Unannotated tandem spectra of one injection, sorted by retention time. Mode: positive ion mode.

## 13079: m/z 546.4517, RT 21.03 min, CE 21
102.1275 0.41
156.1380 1.00
167.8797 0.36
533.5922 0.36

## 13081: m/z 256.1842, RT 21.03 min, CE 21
88.0756 0.01
125.1071 0.01
194.0092 0.04
256.1841 1.00

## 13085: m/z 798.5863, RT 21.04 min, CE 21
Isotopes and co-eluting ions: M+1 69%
85.9217 0.93
131.9407 0.75
317.2464 0.91
604.0386 1.00

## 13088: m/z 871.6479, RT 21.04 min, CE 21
128.9365 0.09
200.2133 0.11
209.2011 1.00
400.8160 0.11
455.7496 0.11
464.4012 0.11
769.4695 0.12
843.4143 0.10

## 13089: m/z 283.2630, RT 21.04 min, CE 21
89.0596 0.11
168.9598 0.07
239.0965 0.08
283.2631 1.00

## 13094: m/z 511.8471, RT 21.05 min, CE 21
72.9402 0.74
89.0599 0.74
98.9038 0.58
115.1549 0.64
152.0111 0.60
211.2601 0.72
317.0910 0.66
336.7766 0.70
340.6744 0.75
406.7919 0.93
455.7314 0.64
469.8007 1.00
482.3814 0.59

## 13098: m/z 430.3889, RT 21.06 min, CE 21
60.0809 0.21
63.8876 0.07
64.9775 0.22
98.9843 0.10
158.9641 1.00
209.0613 0.07
283.3102 0.07

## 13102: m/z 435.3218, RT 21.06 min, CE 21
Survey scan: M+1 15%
50.0083 0.25
153.9809 0.23
339.2448 0.22
365.1639 0.26
412.9352 0.23
435.3262 1.00

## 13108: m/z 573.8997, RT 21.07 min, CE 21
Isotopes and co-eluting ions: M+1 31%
72.0352 0.78
158.9643 1.00
165.0992 0.72
187.9961 0.80
432.0884 0.84

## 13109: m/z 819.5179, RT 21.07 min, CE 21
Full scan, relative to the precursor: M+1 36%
113.0995 0.60
147.1735 0.66
156.1743 1.00
160.9780 0.69
302.1919 0.60
324.2498 0.63
331.7088 0.64
382.2456 0.63
526.7722 0.66
566.8104 0.64
686.3195 0.60
715.3733 0.75

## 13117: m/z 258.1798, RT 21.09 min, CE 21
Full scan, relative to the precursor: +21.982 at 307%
51.0383 0.03
87.9664 0.03
196.0057 0.06
241.8863 0.03
246.7718 0.03
258.1786 1.00

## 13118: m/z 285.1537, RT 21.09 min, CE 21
65.0248 0.08
79.9967 0.07
110.9033 0.08
114.9220 0.07
116.9661 0.27
122.9988 0.07
135.0571 0.08
159.0130 0.53
179.9741 0.07
199.0444 0.12
201.0599 0.54
236.1698 0.09
238.9016 0.07
241.0917 0.36
243.1072 0.77
252.7258 0.09
285.1537 1.00

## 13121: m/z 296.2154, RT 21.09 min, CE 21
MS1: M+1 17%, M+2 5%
90.9767 0.01
125.1073 0.23
207.1856 0.47
296.2155 1.00

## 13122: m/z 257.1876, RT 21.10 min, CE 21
165.8275 0.01
168.9744 0.01
174.8611 0.01
195.0125 0.02
196.0057 0.01
257.1875 1.00

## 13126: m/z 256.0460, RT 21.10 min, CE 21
125.1072 0.12
194.0092 0.66
256.0462 1.00

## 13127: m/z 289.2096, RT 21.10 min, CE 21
66.8982 0.10
69.0515 0.09
88.1120 1.00
115.1361 0.10
120.8930 0.10
144.9886 0.09
277.3073 0.10

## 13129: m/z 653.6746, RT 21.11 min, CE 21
86.0060 0.19
86.0933 0.14
88.1121 1.00
403.7139 0.14
425.4844 0.16
653.6761 0.36

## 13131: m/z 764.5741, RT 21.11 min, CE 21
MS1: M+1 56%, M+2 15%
102.1277 1.00
764.5740 0.37

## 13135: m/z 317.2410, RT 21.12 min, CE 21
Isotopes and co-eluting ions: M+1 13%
102.1277 1.00
141.9495 0.10
158.8756 0.12
202.0899 0.21

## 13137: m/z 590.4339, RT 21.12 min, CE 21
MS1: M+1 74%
80.9690 0.13
88.9372 0.13
102.1277 1.00
193.0275 0.17
289.7099 0.14
330.8451 0.28
458.3353 0.13
547.9170 0.14
590.4287 0.33

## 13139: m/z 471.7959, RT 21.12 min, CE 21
67.0835 0.69
75.8955 0.72
102.1275 1.00
169.9061 0.75
450.9613 0.95

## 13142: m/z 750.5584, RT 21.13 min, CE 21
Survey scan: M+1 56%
88.1120 1.00
750.5582 0.53

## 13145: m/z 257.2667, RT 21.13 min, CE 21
56.9424 0.01
63.0871 0.01
88.0381 0.01
180.1028 0.01
195.0126 0.02
196.0051 0.02
208.2326 0.01
224.0412 0.01
257.2669 1.00

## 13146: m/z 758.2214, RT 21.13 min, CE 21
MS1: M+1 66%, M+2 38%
80.9614 0.03
149.0450 0.13
158.9648 0.04
221.0847 0.11
221.7554 0.04
225.0428 0.04
239.0951 0.05
281.0512 0.15
299.0614 0.31
306.6670 0.03
326.9717 0.04
341.0201 0.05
355.0697 0.14
359.0279 0.16
382.7274 0.04
401.1826 0.03
415.0370 0.17
429.0880 0.17
503.1079 0.18
567.0930 0.03
672.1248 0.04
758.2213 1.00

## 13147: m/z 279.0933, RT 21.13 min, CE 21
57.0699 0.06
71.0855 0.08
149.0233 1.00
167.0339 0.32
279.0929 0.12

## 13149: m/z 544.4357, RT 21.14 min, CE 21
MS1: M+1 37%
102.1278 0.42
131.9029 0.41
176.9110 0.35
227.0837 1.00
346.1605 0.43
348.3541 0.38
359.0993 0.32
420.2001 0.36
472.3638 0.39
480.8809 0.42

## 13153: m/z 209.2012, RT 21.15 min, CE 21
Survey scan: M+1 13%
149.0233 0.04
167.0339 0.01
209.2010 1.00

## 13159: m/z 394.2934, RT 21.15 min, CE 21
71.0857 0.51
85.9934 0.40
97.8891 0.39
150.0267 0.37
209.1175 1.00
212.0161 0.35

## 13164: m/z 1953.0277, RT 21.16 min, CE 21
178.2737 0.80
233.9645 0.86
357.4625 0.80
368.7047 1.00
370.6625 0.82
535.5740 0.96
1818.5471 0.90

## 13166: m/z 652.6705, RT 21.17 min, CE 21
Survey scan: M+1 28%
88.1120 1.00
220.8354 0.07
307.2182 0.06
344.0396 0.07
422.8327 0.06
565.5672 0.11
604.0528 0.07
635.9017 0.07
652.6709 0.33

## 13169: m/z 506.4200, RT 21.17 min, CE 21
69.9191 0.69
88.1120 0.89
102.1278 1.00
109.1072 0.74
116.1071 0.75
328.4038 0.73
445.6686 0.76

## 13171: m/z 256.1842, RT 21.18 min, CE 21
125.1072 0.01
194.0093 0.04
256.1840 1.00

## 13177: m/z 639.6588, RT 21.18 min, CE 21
78.9200 0.11
78.9786 0.10
102.1278 1.00
103.8638 0.13
133.9438 0.11
138.0087 0.12
378.3079 0.14
410.2843 0.12
413.1534 0.12
617.2480 0.13
633.2715 0.12
639.6574 0.33

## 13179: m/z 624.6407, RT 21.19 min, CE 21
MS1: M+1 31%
88.1121 1.00
119.8958 0.19
121.0888 0.21
127.9221 0.18
230.8627 0.20
295.1061 0.19
513.2547 0.36
569.3170 0.30

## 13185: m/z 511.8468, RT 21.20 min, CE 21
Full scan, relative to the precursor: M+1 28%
98.0047 0.17
101.9224 0.19
124.1625 0.16
133.0860 0.23
162.8578 0.19
171.8034 0.21
200.2014 0.18
203.0849 1.00
210.9276 0.22
213.8441 0.20
308.2262 0.20
469.7981 0.22
485.7885 0.18

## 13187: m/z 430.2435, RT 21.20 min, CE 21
60.0808 0.26
60.9374 0.07
64.9774 0.13
98.9844 0.09
158.9638 1.00
160.8094 0.09
166.1549 0.08
290.0892 0.08
389.9641 0.09
430.2433 0.89

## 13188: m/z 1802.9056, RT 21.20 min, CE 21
150.7888 0.79
235.3803 0.77
301.0863 0.85
305.2364 0.74
389.0694 0.78
628.3552 0.77
908.4636 1.00
1462.3887 0.92
1710.9993 0.80

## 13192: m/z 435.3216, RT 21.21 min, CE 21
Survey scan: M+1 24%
59.0934 0.30
66.3670 0.32
71.5872 0.29
90.7309 0.26
93.4138 0.28
216.6865 0.29
227.5223 0.30
310.7849 0.30
360.7091 0.29
435.3256 1.00

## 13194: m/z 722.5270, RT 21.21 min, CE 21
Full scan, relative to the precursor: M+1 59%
119.8744 0.03
190.8111 0.02
214.2604 0.03
220.2801 0.03
275.2424 0.02
310.8121 0.02
324.2563 0.02
325.9527 0.02
345.7367 0.02
349.1936 0.02
375.2425 0.02
495.2651 0.10
551.3273 0.22
607.3905 0.26
608.4013 0.03
663.4528 0.34
722.5269 1.00

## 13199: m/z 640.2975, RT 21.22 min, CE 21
102.1277 1.00
103.1309 0.38
344.7395 0.18
528.6591 0.16
555.4797 0.15

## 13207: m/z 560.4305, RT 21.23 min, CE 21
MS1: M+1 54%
68.0825 0.27
70.0193 0.34
88.0952 0.29
88.8738 0.29
170.1541 1.00
223.9742 0.37
302.7467 0.37
313.3897 0.31
336.9452 0.32
348.3761 0.27
489.9033 0.32

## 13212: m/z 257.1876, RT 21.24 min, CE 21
53.0264 0.01
72.0787 0.01
135.9836 0.01
195.0125 0.02
196.0057 0.01
257.1876 1.00

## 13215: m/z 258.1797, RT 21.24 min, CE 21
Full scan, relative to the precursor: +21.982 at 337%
76.8767 0.03
115.1212 0.03
146.1497 0.03
196.0047 0.09
198.1849 0.03
258.1787 1.00

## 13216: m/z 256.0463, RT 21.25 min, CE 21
125.1073 0.11
194.0093 0.62
256.0460 1.00

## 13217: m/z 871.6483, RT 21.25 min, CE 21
102.1280 0.11
209.2010 1.00
309.9647 0.11
370.9807 0.13
652.6616 0.13

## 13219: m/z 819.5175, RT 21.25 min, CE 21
98.1106 0.80
117.8397 0.80
156.1749 1.00
244.2208 0.79
372.9024 0.92
405.8153 0.77
555.7150 0.83

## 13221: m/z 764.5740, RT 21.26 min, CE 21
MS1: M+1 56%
102.1277 1.00
764.5740 0.36

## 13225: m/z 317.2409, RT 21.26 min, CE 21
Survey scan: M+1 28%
102.1277 1.00
195.0617 0.09
230.0482 0.08
232.0639 0.09
243.0789 0.08
252.9644 0.08
253.2776 0.08
315.1698 0.08

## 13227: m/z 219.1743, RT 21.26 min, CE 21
65.8968 0.02
118.8576 0.02
156.9365 0.02
219.1742 1.00

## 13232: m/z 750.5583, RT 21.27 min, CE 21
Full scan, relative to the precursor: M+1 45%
88.1120 1.00
750.5580 0.53

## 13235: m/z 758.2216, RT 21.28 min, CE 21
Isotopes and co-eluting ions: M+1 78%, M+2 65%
131.9285 0.03
140.9364 0.03
149.0451 0.07
221.0837 0.08
225.0429 0.05
239.0953 0.05
281.0513 0.14
299.0615 0.27
341.0179 0.10
355.0701 0.14
359.0283 0.16
415.0356 0.17
429.0883 0.12
503.1078 0.07
758.2219 1.00

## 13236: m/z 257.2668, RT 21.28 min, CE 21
52.9127 0.01
79.0493 0.01
195.0129 0.04
196.0057 0.01
202.0595 0.01
257.2668 1.00

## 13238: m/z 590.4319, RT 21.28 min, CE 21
82.0852 0.16
102.1276 1.00
112.0718 0.16
219.2090 0.16
305.7498 0.16
330.8442 0.31
357.1188 0.16
370.6932 0.15
408.1370 0.17
590.4291 0.34

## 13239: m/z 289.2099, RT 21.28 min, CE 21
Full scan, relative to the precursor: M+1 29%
88.1121 1.00
98.0678 0.11
105.9202 0.11
113.0751 0.12
259.7251 0.12

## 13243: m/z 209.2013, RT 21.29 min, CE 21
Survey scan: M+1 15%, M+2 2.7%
149.0232 0.04
167.0340 0.01
209.2011 1.00

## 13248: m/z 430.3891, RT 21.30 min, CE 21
60.0809 0.19
64.9775 0.19
98.9837 0.10
131.9932 0.06
158.9640 1.00
184.9939 0.08
202.8379 0.08
294.3167 0.06
360.0314 0.11
430.3865 0.09

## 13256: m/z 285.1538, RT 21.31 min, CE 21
116.9661 0.26
120.0242 0.10
159.0130 0.67
182.0130 0.08
190.9134 0.08
201.0601 0.57
225.0977 0.11
241.0912 0.35
243.1066 0.78
285.1538 1.00

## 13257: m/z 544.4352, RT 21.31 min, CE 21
77.0324 0.35
116.0779 0.38
158.9639 0.55
227.0841 1.00

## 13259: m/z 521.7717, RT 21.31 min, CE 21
152.0220 0.10
330.8441 1.00
340.1363 0.10
382.7890 0.10
483.4412 0.09
521.7729 0.66

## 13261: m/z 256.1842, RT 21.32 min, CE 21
125.1075 0.01
194.0093 0.05
256.1841 1.00

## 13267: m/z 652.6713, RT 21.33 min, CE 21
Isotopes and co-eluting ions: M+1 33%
76.9882 0.16
88.1120 1.00
177.8472 0.15
211.9137 0.16
339.9296 0.17
607.4454 0.17

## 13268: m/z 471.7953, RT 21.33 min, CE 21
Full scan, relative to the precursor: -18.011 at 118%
78.0470 0.72
78.9938 0.62
102.1276 1.00
129.9398 0.59
441.2657 0.75

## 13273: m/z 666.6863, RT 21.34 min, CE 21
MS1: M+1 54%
102.1277 1.00
352.7562 0.06
554.3367 0.10
565.5686 0.15
666.6873 0.22

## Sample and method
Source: Homo sapiens; human cytomegalovirus
Instrument: Thermo Orbitrap Exploris 240
Preparation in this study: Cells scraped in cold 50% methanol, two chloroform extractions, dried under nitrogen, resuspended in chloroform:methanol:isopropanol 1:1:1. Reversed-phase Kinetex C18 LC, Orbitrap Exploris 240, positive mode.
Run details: strain: primary human foreskin fibroblasts (HFF); time: 72 hours post infection; method: positive mode, reversed phase C18; treatment: HCMV infection with phosphonoacetic acid; material: cultured primary fibroblast cells; dose: 100 ug/mL
Project: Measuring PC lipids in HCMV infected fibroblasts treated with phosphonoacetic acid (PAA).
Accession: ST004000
